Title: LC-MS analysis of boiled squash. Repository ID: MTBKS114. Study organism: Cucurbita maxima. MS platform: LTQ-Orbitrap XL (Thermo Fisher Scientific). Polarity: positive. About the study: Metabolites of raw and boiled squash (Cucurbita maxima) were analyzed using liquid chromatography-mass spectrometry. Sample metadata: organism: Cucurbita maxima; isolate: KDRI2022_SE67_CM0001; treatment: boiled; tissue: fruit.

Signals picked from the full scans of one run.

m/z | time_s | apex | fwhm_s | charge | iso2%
343.175 | 1132 | 7.2e4 | 11 | - | -
691.317 | 1134 | 3.6e5 | 9 | 1 | -
412.217 | 1134 | 1.3e5 | 9 | 1 | -
785.370 | 1134 | 7.1e4 | 9 | 1 | -
378.044 | 1134 | 6.9e4 | 18 | - | -
486.215 | 1134 | 5.8e4 | 7 | - | -
400.217 | 1136 | 2.4e5 | 9 | 1 | -
471.186 | 1136 | 1.5e5 | 9 | 1 | -
708.344 | 1136 | 1.4e5 | 9 | 1 | -
506.223 | 1136 | 1.2e5 | 9 | 1 | -
489.197 | 1136 | 1.2e5 | 11 | 1 | -
545.259 | 1136 | 5.7e4 | 16 | 1 | -
130.159 | 1137 | 3.4e5 | 11 | 1 | -
546.291 | 1137 | 9.1e4 | 9 | 1 | -
408.132 | 1137 | 7.1e4 | 7 | - | -
448.181 | 1139 | 1.3e5 | 9 | - | -
635.313 | 1139 | 5.5e4 | 7 | - | -
114.091 | 1141 | 2.2e5 | 11 | - | -
388.254 | 1141 | 1.4e5 | 9 | - | -
700.281 | 1141 | 6.3e4 | 9 | - | -
652.228 | 1141 | 5.5e4 | 9 | - | -
349.201 | 1143 | 2.2e5 | 9 | 1 | -
365.196 | 1143 | 1.6e5 | 9 | - | -
174.112 | 1143 | 1.0e5 | 9 | - | -
383.206 | 1143 | 8.1e4 | 9 | 1 | -
245.186 | 1143 | 8.0e4 | 9 | - | -
562.286 | 1144 | 3.5e5 | 9 | 1 | -
736.323 | 1144 | 1.5e5 | 7 | 1 | -
719.297 | 1144 | 1.2e5 | 9 | 1 | -
508.282 | 1144 | 8.9e4 | 9 | 2 | -
441.233 | 1146 | 1.3e5 | 9 | 1 | -
217.097 | 1148 | 1.8e5 | 7 | - | -
248.113 | 1148 | 1.6e5 | 9 | - | -
548.306 | 1150 | 5.1e5 | 9 | 1 | -
355.171 | 1150 | 4.5e5 | 9 | 1 | -
531.280 | 1150 | 4.3e5 | 9 | 1 | -
132.102 | 1150 | 3.7e5 | 12 | 1 | -
351.216 | 1150 | 2.8e5 | 9 | 1 | -
447.140 | 1150 | 1.3e5 | 7 | - | -
176.092 | 1150 | 1.1e5 | 9 | - | -
333.206 | 1150 | 9.9e4 | 9 | 1 | -
553.261 | 1150 | 9.6e4 | 11 | 1 | -
360.126 | 1150 | 7.6e4 | 9 | - | -
513.269 | 1150 | 7.0e4 | 9 | - | -
486.686 | 1150 | 6.6e4 | 7 | 2 | -
820.317 | 1152 | 1.7e5 | 7 | 1 | -
107.049 | 1152 | 1.3e5 | 7 | - | -
986.482 | 1152 | 1.1e5 | 7 | 2 | -
835.353 | 1152 | 1.1e5 | 7 | 1 | -
986.732 | 1152 | 1.0e5 | 7 | 2 | -
430.228 | 1155 | 1.3e5 | 7 | - | -
406.207 | 1155 | 1.0e5 | 7 | - | -
227.128 | 1155 | 8.7e4 | 9 | - | -
435.184 | 1155 | 7.5e4 | 7 | - | -
347.124 | 1155 | 6.3e4 | 7 | - | -
418.203 | 1155 | 5.5e4 | 7 | - | -
462.233 | 1158 | 4.3e5 | 10 | 1 | -
562.286 | 1158 | 2.2e5 | 8 | 1 | -
816.386 | 1158 | 1.8e5 | 8 | 1 | -
455.131 | 1158 | 1.7e5 | 10 | 1 | 52
850.371 | 1158 | 1.7e5 | 8 | 1 | -
1018.499 | 1158 | 1.6e5 | 8 | 2 | -
398.202 | 1158 | 1.5e5 | 8 | - | -
855.326 | 1158 | 1.2e5 | 8 | 1 | -
228.065 | 1158 | 1.2e5 | 8 | - | -
213.091 | 1158 | 1.1e5 | 6 | - | -
1025.449 | 1158 | 9.8e4 | 10 | 1 | 17
429.139 | 1158 | 6.5e4 | 6 | - | -
435.150 | 1160 | 2.6e5 | 8 | 1 | -
545.259 | 1160 | 2.4e5 | 8 | 1 | -
821.341 | 1160 | 1.6e5 | 8 | 1 | -
295.102 | 1160 | 1.5e5 | 8 | - | -
405.173 | 1160 | 1.4e5 | 10 | 1 | -
420.186 | 1160 | 1.1e5 | 8 | 1 | -
383.206 | 1160 | 1.0e5 | 8 | 1 | -
677.255 | 1160 | 1.0e5 | 6 | - | -
219.123 | 1160 | 8.9e4 | 8 | - | -
251.149 | 1160 | 8.3e4 | 6 | - | -
383.191 | 1160 | 6.5e4 | 6 | - | -
428.249 | 1160 | 6.3e4 | 6 | - | -
275.124 | 1160 | 6.1e4 | 10 | - | -
261.087 | 1161 | 2.7e5 | 8 | 1 | -
365.196 | 1161 | 5.8e4 | 8 | - | -
349.128 | 1163 | 2.2e5 | 8 | 1 | -
235.175 | 1163 | 1.5e5 | 41 | - | -
163.075 | 1163 | 1.2e5 | 8 | - | -
552.301 | 1163 | 7.1e4 | 8 | - | -
377.145 | 1165 | 4.5e5 | 7 | 1 | -
235.185 | 1165 | 1.5e5 | 20 | 1 | -
235.175 | 1165 | 1.4e5 | 90 | - | -
568.296 | 1165 | 1.3e5 | 8 | 1 | -
556.239 | 1165 | 8.9e4 | 8 | 1 | -
521.202 | 1165 | 7.4e4 | 8 | 1 | -
209.154 | 1167 | 4.9e5 | 8 | 1 | -
334.140 | 1167 | 4.2e5 | 7 | 1 | -
406.243 | 1167 | 2.2e5 | 7 | 1 | -
613.270 | 1168 | 4.9e5 | 7 | 1 | 4
562.249 | 1168 | 3.9e5 | 7 | 1 | -
630.297 | 1168 | 3.1e5 | 9 | 1 | -
289.164 | 1168 | 2.5e5 | 7 | 1 | -
451.217 | 1168 | 1.4e5 | 7 | 1 | -
635.252 | 1168 | 1.3e5 | 7 | 1 | -
404.155 | 1168 | 6.9e4 | 9 | - | -
530.216 | 1168 | 6.2e4 | 9 | - | -
691.317 | 1170 | 3.1e5 | 7 | 1 | -
333.206 | 1170 | 1.3e5 | 9 | 1 | -
337.139 | 1170 | 7.4e4 | 10 | - | -
179.064 | 1170 | 7.2e4 | 1174 | - | -
349.201 | 1172 | 2.2e5 | 7 | 1 | -
402.248 | 1172 | 1.0e5 | 9 | - | -
385.222 | 1172 | 1.0e5 | 9 | - | -
407.204 | 1172 | 7.4e4 | 9 | - | -
708.344 | 1172 | 6.6e4 | 10 | 1 | -
1153.540 | 1173 | 9.1e4 | 9 | 2 | -
378.045 | 1173 | 6.9e4 | 56 | - | -
964.396 | 1175 | 4.8e5 | 9 | 1 | 11
530.296 | 1175 | 6.0e4 | 12 | 1 | -
791.333 | 1177 | 3.0e5 | 7 | 1 | 9
391.196 | 1177 | 2.0e5 | 7 | 1 | -
808.360 | 1177 | 1.7e5 | 7 | 1 | 14
248.113 | 1177 | 1.7e5 | 9 | - | -
700.354 | 1177 | 8.6e4 | 7 | 1 | -
245.186 | 1177 | 7.7e4 | 7 | - | -
229.143 | 1177 | 6.3e4 | 9 | - | -
413.178 | 1177 | 5.9e4 | 10 | - | -
303.159 | 1177 | 5.8e4 | 7 | - | -
191.143 | 1179 | 6.9e4 | 14 | - | -
251.139 | 1179 | 6.6e4 | 9 | - | -
789.085 | 1179 | 5.8e4 | 7 | 3 | -
486.215 | 1180 | 4.2e5 | 7 | 1 | -
291.174 | 1180 | 1.8e5 | 9 | - | -
404.228 | 1180 | 1.4e5 | 15 | 1 | -
432.280 | 1180 | 1.2e5 | 8 | 1 | -
675.322 | 1182 | 3.9e5 | 8 | 1 | 7
692.349 | 1182 | 1.9e5 | 8 | 1 | -
657.312 | 1182 | 8.3e4 | 8 | 1 | -
405.173 | 1182 | 7.3e4 | 8 | - | -
697.304 | 1182 | 5.7e4 | 8 | - | -
1164.526 | 1185 | 1.5e5 | 6 | 1 | -
231.113 | 1187 | 2.9e5 | 8 | 1 | -
1003.513 | 1187 | 1.1e5 | 8 | 2 | -
432.259 | 1188 | 3.5e5 | 8 | 1 | -
795.377 | 1188 | 2.6e5 | 8 | 1 | 10
995.475 | 1188 | 1.3e5 | 12 | 1 | 18
773.396 | 1188 | 9.9e4 | 8 | - | -
425.157 | 1188 | 9.3e4 | 10 | 1 | -
790.422 | 1188 | 8.5e4 | 7 | - | -
233.591 | 1188 | 6.4e4 | 8 | - | -
625.832 | 1190 | 6.8e4 | 7 | 2 | -
536.234 | 1192 | 1.1e5 | 7 | - | -
541.189 | 1192 | 5.5e4 | 9 | - | -
393.129 | 1194 | 8.7e4 | 9 | - | -
676.354 | 1196 | 7.5e4 | 7 | - | -
422.166 | 1196 | 7.1e4 | 11 | - | -
454.164 | 1196 | 6.2e4 | 7 | - | -
907.374 | 1199 | 3.2e5 | 9 | 1 | -
332.152 | 1199 | 7.9e4 | 7 | - | -
330.239 | 1201 | 9.2e4 | 7 | - | -
434.202 | 1203 | 2.2e5 | 7 | 1 | -
359.170 | 1203 | 1.9e5 | 11 | - | -
486.215 | 1203 | 1.7e5 | 9 | 1 | -
349.201 | 1203 | 9.6e4 | 7 | - | -
332.218 | 1203 | 6.4e4 | 9 | - | -
662.302 | 1204 | 4.7e5 | 9 | 1 | 7
303.159 | 1204 | 3.8e5 | 7 | 1 | -
221.081 | 1204 | 1.4e5 | 7 | - | -
667.257 | 1204 | 1.3e5 | 9 | 1 | -
483.222 | 1204 | 7.5e4 | 7 | - | -
413.180 | 1206 | 3.3e5 | 9 | 1 | -
231.113 | 1206 | 2.2e5 | 9 | 1 | 12
675.322 | 1206 | 1.4e5 | 7 | 1 | -
356.191 | 1206 | 1.3e5 | 7 | 1 | -
615.226 | 1208 | 1.5e5 | 10 | 1 | -
235.175 | 1208 | 1.3e5 | 30 | - | -
431.191 | 1208 | 1.3e5 | 7 | 1 | -
193.143 | 1208 | 6.1e4 | 30 | - | -
632.273 | 1210 | 1.6e5 | 9 | 1 | -
643.259 | 1210 | 1.5e5 | 7 | 1 | -
827.294 | 1210 | 1.1e5 | 7 | 1 | -
299.128 | 1210 | 8.5e4 | 7 | - | -
409.183 | 1210 | 6.9e4 | 9 | - | -
225.148 | 1210 | 6.4e4 | 9 | - | -
480.169 | 1210 | 6.1e4 | 9 | 1 | -
582.296 | 1211 | 6.9e4 | 9 | - | -
365.196 | 1213 | 1.2e5 | 9 | 1 | -
495.197 | 1213 | 1.1e5 | 9 | - | -
369.191 | 1213 | 8.7e4 | 9 | - | -
333.191 | 1213 | 8.4e4 | 9 | - | -
582.046 | 1213 | 5.6e4 | 11 | 2 | -
476.306 | 1215 | 1.2e5 | 9 | - | -
742.364 | 1215 | 1.0e5 | 9 | 1 | -
316.223 | 1215 | 5.9e4 | 7 | - | -
345.144 | 1217 | 1.2e5 | 7 | - | -
634.083 | 1217 | 1.0e5 | 7 | - | -
434.202 | 1217 | 7.4e4 | 9 | - | -
573.252 | 1217 | 7.2e4 | 9 | - | -
377.159 | 1217 | 7.1e4 | 9 | - | -
633.833 | 1217 | 6.8e4 | 7 | 2 | -
359.170 | 1219 | 3.6e5 | 9 | 1 | -
389.155 | 1219 | 2.7e5 | 9 | 1 | -
